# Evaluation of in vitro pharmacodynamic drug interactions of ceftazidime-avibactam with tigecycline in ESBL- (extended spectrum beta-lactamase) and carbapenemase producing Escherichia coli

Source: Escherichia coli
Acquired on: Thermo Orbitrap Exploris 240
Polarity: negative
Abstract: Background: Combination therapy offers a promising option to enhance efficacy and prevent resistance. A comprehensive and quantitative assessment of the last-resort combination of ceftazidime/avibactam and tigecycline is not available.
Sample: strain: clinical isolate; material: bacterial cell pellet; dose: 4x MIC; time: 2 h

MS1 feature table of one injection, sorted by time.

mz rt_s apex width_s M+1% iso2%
326.111 145 6.2e5 9 13 -
266.089 145 2.2e5 8 - -
377.138 145 1.6e5 8 - -
425.153 145 1.3e5 7 - -
65.015 146 5.6e5 5 - -
456.122 146 1.8e5 6 24 38
366.984 147 2.8e5 4 - -
368.981 147 2.8e5 4 - -
204.871 147 2.0e5 6 - -
168.913 147 1.5e5 4 - -
226.966 147 1.4e5 4 - -
206.869 147 1.4e5 6 - -
171.832 147 1.3e5 2 - -
312.095 147 1.2e5 8 14 -
190.895 147 1.6e6 6 - -
424.150 147 7.5e5 7 - -
426.147 147 2.5e5 7 18 -
166.916 147 2.3e5 4 - -
192.892 147 2.2e5 6 - -
224.969 147 2.1e5 4 - -
370.978 147 9.8e4 4 - -
325.081 147 8.5e4 7 - -
61.018 148 2.1e6 4 - -
458.134 148 8.4e4 6 26 27
136.863 149 2.0e5 11 - -
327.024 149 1.7e5 8 11 31
167.932 150 6.8e5 9 - -
169.929 150 2.0e5 9 - -
61.988 150 2.1e6 3 - -
192.053 150 9.4e4 8 - -
65.015 151 6.6e5 3 - -
167.837 151 5.3e5 9 - -
145.052 151 1.9e5 3 - -
329.085 151 8.0e4 6 - -
61.018 153 2.1e6 5 - -
65.015 153 8.4e5 17 - -
132.057 153 2.9e5 2 - -
145.052 153 2.9e5 2 - -
130.041 153 2.2e5 2 - -
159.068 153 1.9e5 2 - -
171.068 153 1.9e5 4 - -
157.052 153 1.9e5 2 - -
186.079 153 1.8e5 2 - -
120.057 153 1.7e5 4 - -
163.063 153 1.6e5 2 - -
148.052 153 1.4e5 2 - -
118.041 153 1.4e5 4 - -
131.036 153 1.2e5 3 - -
105.046 153 1.2e5 2 - -
136.052 153 1.2e5 2 - -
194.974 153 1.1e5 2 - -
198.079 153 1.1e5 2 - -
122.036 153 1.1e5 2 - -
147.068 153 1.0e5 4 - -
121.052 153 1.0e5 4 - -
150.067 153 9.3e4 2 - -
173.083 153 9.2e4 2 - -
205.073 153 8.8e4 4 - -
172.063 153 8.6e4 2 - -
138.067 153 8.2e4 4 - -
141.017 153 1.2e6 3 - -
132.868 153 8.1e5 5 - -
133.992 153 2.8e5 7 - -
136.863 153 2.2e5 3 - -
61.018 154 2.0e6 5 - -
208.935 154 1.5e5 34 - -
264.030 155 5.4e5 6 8 4
170.833 155 2.7e5 11 - -
196.994 155 8.1e4 20 - -
167.837 155 6.6e5 9 - -
107.036 155 2.8e5 5 - -
145.052 155 2.8e5 4 - -
171.832 155 2.6e5 13 - -
107.044 155 2.4e5 4 - -
124.052 155 2.2e5 5 - -
132.057 155 2.2e5 5 - -
168.836 155 1.7e5 11 - -
130.041 155 1.7e5 5 - -
159.068 155 1.3e5 6 - -
147.068 155 9.2e4 4 - -
121.052 155 9.2e4 5 - -
134.036 155 9.1e4 5 - -
173.829 155 8.9e4 12 - -
138.067 155 7.8e4 4 - -
172.830 156 1.3e5 11 9 44
133.052 156 1.2e5 5 - -
136.863 157 1.7e5 2 - -
194.906 158 2.4e5 15 - -
94.995 158 2.0e5 7 - -
198.079 158 7.8e4 5 - -
61.018 159 1.9e6 3 - -
158.939 159 1.1e5 124 - -
116.929 160 2.5e5 37 - -
135.031 160 2.0e6 4 - -
136.863 160 2.0e5 5 - -
202.109 160 8.5e4 7 - -
224.804 161 9.0e4 6 - -
83.025 163 1.3e6 11 - -
107.036 163 3.5e5 2 - -
145.052 163 2.5e5 2 - -
107.044 163 2.4e5 2 - -
92.025 163 1.9e5 3 - -
133.052 163 1.7e5 2 - -
159.068 163 1.4e5 3 - -
131.036 163 1.3e5 2 - -
105.046 163 1.0e5 2 - -
136.052 163 9.7e4 2 - -
122.036 163 9.1e4 3 - -
134.072 163 8.5e4 2 18 -
132.868 163 9.0e5 16 - -
136.863 164 2.2e5 14 - -
404.188 164 1.1e5 10 - -
243.062 165 2.2e6 4 8 1
61.018 165 2.0e6 5 - -
340.188 165 1.3e6 9 15 2
376.165 165 5.3e5 9 16 29
136.035 165 4.4e5 4 - -
61.018 166 2.1e6 8 - -
403.184 166 6.8e5 10 - -
134.895 166 2.7e5 22 - -
192.990 166 1.1e5 12 - -
121.030 167 1.0e6 10 8 -
232.930 167 1.7e5 9 - -
171.008 167 1.2e5 11 - -
234.957 167 8.4e4 11 - -
309.026 167 2.9e5 9 12 8
379.101 167 2.7e5 7 17 -
136.028 167 1.3e5 9 - -
293.052 169 6.6e5 9 - -
220.009 169 3.6e5 12 7 -
107.036 169 2.2e5 5 - -
145.052 169 1.7e5 4 - -
217.034 169 1.5e5 12 8 -
234.928 169 8.8e4 9 - -
131.036 169 8.5e4 4 - -
65.015 170 7.1e5 8 - -
314.209 170 2.0e5 10 19 -
377.205 172 7.9e4 8 17 -
132.868 173 8.3e5 6 - -
115.004 173 1.8e5 16 - -
171.068 173 2.0e5 3 - -
186.079 173 1.5e5 3 - -
157.052 173 1.1e5 4 - -
198.079 173 1.0e5 3 - -
159.068 173 1.0e5 3 - -
163.063 173 7.9e4 10 - -
110.976 174 3.2e5 6 - -
155.002 175 4.7e5 22 - -
190.037 175 1.7e5 15 9 -
101.024 176 1.5e5 14 - -
65.015 178 5.8e5 4 - -
145.052 178 1.2e5 3 - -
133.052 178 9.7e4 3 - -
170.833 179 3.0e5 14 - -
182.922 180 8.4e4 11 - -
149.028 180 7.9e4 43 - -
129.019 180 7.8e4 19 - -
172.098 180 1.2e5 10 - -
141.017 181 1.2e6 76 - -
168.836 181 2.2e5 14 - -
229.156 182 7.1e5 16 11 -
132.868 182 7.0e5 4 - -
136.863 182 1.8e5 7 - -
172.830 182 1.5e5 14 - -
65.015 183 6.4e5 4 - -
205.938 183 7.9e4 4 - -
61.018 185 2.0e6 4 - -
136.863 185 1.9e5 11 - -
209.949 187 1.7e6 3 - -
356.172 187 3.2e5 46 20 -
61.018 188 2.1e6 7 - -
146.966 188 1.9e6 13 - -
197.852 189 2.1e5 9 - -
195.855 189 1.9e5 9 - -
304.115 189 1.3e5 12 - -
162.940 189 9.5e4 8 - -
209.949 190 1.9e6 4 12 13
244.897 190 9.1e5 6 - -
245.895 190 2.7e5 7 - -
223.873 190 2.2e5 8 - -
217.878 190 1.7e5 8 - -
161.914 190 1.4e5 9 - -
198.904 190 1.0e5 6 - -
243.899 190 7.3e5 8 - -
221.875 190 4.2e5 7 - -
129.056 190 2.4e5 16 - -
196.853 190 2.4e5 10 - -
159.887 190 1.1e5 8 - -
198.851 190 8.6e4 11 - -
248.894 190 8.5e4 6 - -
65.015 191 1.2e6 7 - -
109.041 191 4.9e5 4 - -
155.002 191 4.7e5 4 4 -
194.856 191 3.2e5 10 - -
107.036 191 2.8e5 3 - -
132.057 191 2.4e5 3 - -
145.052 191 2.2e5 4 - -
157.052 191 1.8e5 6 - -
133.052 191 1.7e5 3 - -
92.025 191 1.6e5 4 - -
159.068 191 1.6e5 4 - -
65.999 191 1.4e5 3 - -
130.041 191 1.4e5 5 - -
118.041 191 1.3e5 3 - -
131.036 191 1.2e5 3 - -
123.056 191 1.0e5 4 - -
147.068 191 9.6e4 4 - -
223.798 191 9.1e4 21 - -
105.046 191 8.8e4 4 - -
121.052 191 8.7e4 5 - -
148.052 191 8.6e4 4 - -
136.052 191 8.5e4 4 - -
150.067 191 8.4e4 3 - -
134.036 191 8.3e4 4 - -
122.036 191 7.8e4 5 - -
60.019 194 9.2e4 4 - -
107.036 195 3.8e5 3 - -
171.068 195 3.5e5 3 - -
145.052 195 3.2e5 3 - -
157.052 195 2.8e5 3 8 -
107.044 195 2.8e5 3 - -
186.079 195 2.4e5 3 - -
159.068 195 2.1e5 3 - -
163.063 195 1.9e5 3 - -
198.079 195 1.6e5 3 - -
173.083 195 1.4e5 3 - -
131.036 195 1.4e5 3 - -
213.090 195 1.4e5 3 - -
194.974 195 1.3e5 3 - -
121.052 195 1.3e5 3 - -
148.052 195 1.3e5 3 - -
225.090 195 1.3e5 3 - -
172.063 195 1.3e5 3 - -
110.036 195 1.1e5 3 - -
210.079 195 1.0e5 3 - -
175.063 195 1.0e5 3 - -
189.078 195 9.7e4 3 - -
204.935 195 9.2e4 3 - -
67.030 195 9.0e4 3 - -
147.068 195 8.8e4 3 - -
184.063 195 8.6e4 4 - -
200.094 195 8.6e4 4 - -
183.068 195 8.2e4 4 - -
185.083 195 8.0e4 4 - -
107.025 195 7.8e4 4 - -
132.868 196 7.1e5 20 - -
129.056 196 4.1e5 11 8 -
136.863 196 1.7e5 5 - -
153.019 196 1.2e5 19 - -
179.038 197 1.2e5 22 - -
180.924 197 2.1e5 43 - -
61.018 199 2.1e6 7 - -
167.837 199 5.7e5 26 - -
169.834 199 5.2e5 24 - -
171.832 199 2.1e5 22 - -
346.027 199 7.8e4 24 - -
173.829 199 7.7e4 24 - -
131.035 200 2.6e5 13 7 -
61.018 201 2.0e6 6 - -
136.863 201 1.6e5 2 - -
196.994 202 8.7e4 28 - -
99.009 202 5.8e5 11 5 -
145.052 203 2.8e5 4 - -
132.057 203 2.1e5 5 - -
157.052 203 2.0e5 5 - -
130.041 203 1.7e5 4 - -
131.036 203 1.2e5 4 - -
148.052 203 1.0e5 5 - -
147.068 203 8.1e4 6 - -
136.863 204 1.6e5 2 - -
171.068 205 3.2e5 4 - -
186.079 205 2.2e5 4 - -
194.974 205 1.6e5 4 - -
172.063 205 1.6e5 2 - -
213.090 205 1.5e5 4 - -
198.079 205 1.4e5 4 - -
208.935 205 1.1e5 24 - -
173.084 205 1.1e5 6 - -
225.090 205 1.1e5 4 - -
210.079 205 9.9e4 4 - -
204.935 205 9.4e4 4 - -
175.063 205 8.9e4 4 - -
212.094 205 8.8e4 5 - -
162.042 205 8.5e4 13 - -
196.972 205 8.3e4 4 - -
205.073 205 8.3e4 9 - -
183.068 205 8.0e4 3 - -
200.094 205 7.9e4 6 - -
61.018 206 2.0e6 12 - -
275.104 207 1.2e5 11 22 -
83.025 207 1.4e6 26 - -
124.052 207 3.0e5 6 - -
133.052 207 1.5e5 4 - -
65.999 207 1.4e5 4 - -
65.015 208 1.0e6 24 - -
172.958 209 1.7e5 28 - -
232.925 210 1.2e5 26 - -
203.940 211 1.4e5 19 - -
136.863 213 1.7e5 8 - -
171.832 213 1.5e5 4 - -
121.030 213 8.9e4 8 - -
109.041 215 6.0e5 3 - -
91.030 215 4.7e5 3 - -
107.036 215 4.1e5 3 - -
145.052 215 4.0e5 2 - -
132.057 215 3.2e5 3 - -
107.044 215 2.9e5 3 - -
130.041 215 2.3e5 3 - -
92.025 215 2.3e5 3 - -
159.068 215 2.2e5 3 - -
120.057 215 2.0e5 3 - -
118.041 215 1.8e5 3 - -
131.036 215 1.8e5 3 - -
82.030 215 1.4e5 9 - -
105.046 215 1.4e5 3 - -
122.036 215 1.2e5 3 - -
134.036 215 1.2e5 3 - -
123.056 215 1.2e5 6 - -
97.041 215 1.1e5 6 - -
150.067 215 1.0e5 3 - -
147.068 215 9.2e4 3 - -
144.057 215 8.5e4 3 - -
116.026 215 8.0e4 3 - -
90.010 215 8.0e4 3 - -
185.083 215 7.7e4 4 - -
73.030 217 1.0e6 42 - -
65.015 217 5.1e5 3 - -
145.052 219 2.0e5 4 - -
136.863 219 1.5e5 12 - -
152.030 220 6.5e5 4 - -
214.022 220 4.3e5 23 - -
121.030 221 8.5e4 9 - -
106.041 222 2.2e6 5 5 -
225.090 223 8.8e4 9 - -
61.018 224 2.1e6 4 - -
106.041 224 2.3e6 6 - -
152.023 224 1.9e5 10 8 -
179.035 224 7.8e4 12 - -
65.015 225 5.2e5 4 - -
107.036 225 1.5e5 5 - -
159.068 225 1.4e5 6 - -
145.052 225 1.4e5 5 - -
194.974 225 1.3e5 4 - -
198.079 225 1.1e5 8 - -
118.041 225 8.0e4 5 - -
241.119 226 1.7e6 14 12 -
304.115 226 1.6e5 14 - -
250.922 227 1.1e5 16 - -
61.018 227 2.1e6 7 - -
73.030 227 1.2e6 13 - -
171.068 229 2.6e5 8 - -
186.079 229 1.7e5 9 - -
213.089 229 1.2e5 6 - -
173.084 229 8.3e4 6 - -
183.068 229 7.8e4 4 - -
108.020 229 2.3e5 18 5 -
179.038 229 1.4e5 43 - -
130.041 229 1.1e5 4 - -
133.052 229 9.9e4 4 - -
325.042 230 7.1e5 15 11 -
250.951 230 2.9e5 20 - -
341.016 230 2.8e5 14 - -
248.925 230 2.0e5 16 - -
364.982 230 1.3e5 14 13 48
61.018 231 2.1e6 4 - -
73.030 231 1.2e6 8 - -
61.018 232 2.0e6 7 - -
236.004 232 2.5e5 23 - -
193.073 232 8.2e4 17 - -
136.863 233 1.4e5 6 - -
348.160 233 1.0e5 14 - -
145.052 234 2.0e5 4 - -
131.036 234 8.9e4 6 - -
136.863 236 1.4e5 3 - -
65.015 237 6.6e5 13 - -
155.002 238 4.9e5 90 - -
136.863 239 1.2e5 3 - -
170.092 239 1.2e6 11 - -
117.056 239 1.1e5 18 - -
83.025 240 1.2e6 16 - -
65.015 240 8.0e5 9 - -
107.036 240 3.7e5 3 - -
131.036 240 1.3e5 5 - -
159.068 240 1.1e5 3 - -
326.209 240 7.8e4 18 22 -
61.018 241 2.0e6 6 - -
170.092 242 1.4e6 3 - -
116.929 242 2.7e5 75 - -
171.068 242 1.9e5 2 14 -
186.079 242 1.4e5 2 - -
203.940 242 1.3e5 14 - -
194.974 242 1.2e5 2 - -
198.079 242 9.8e4 4 - -
316.188 244 1.3e5 16 18 -
304.979 244 7.8e4 35 - -
61.018 244 1.9e6 3 - -
146.966 244 6.2e5 11 - -
60.018 246 1.0e5 13 - -
227.104 246 1.4e5 44 14 -
170.092 247 2.0e6 4 - -
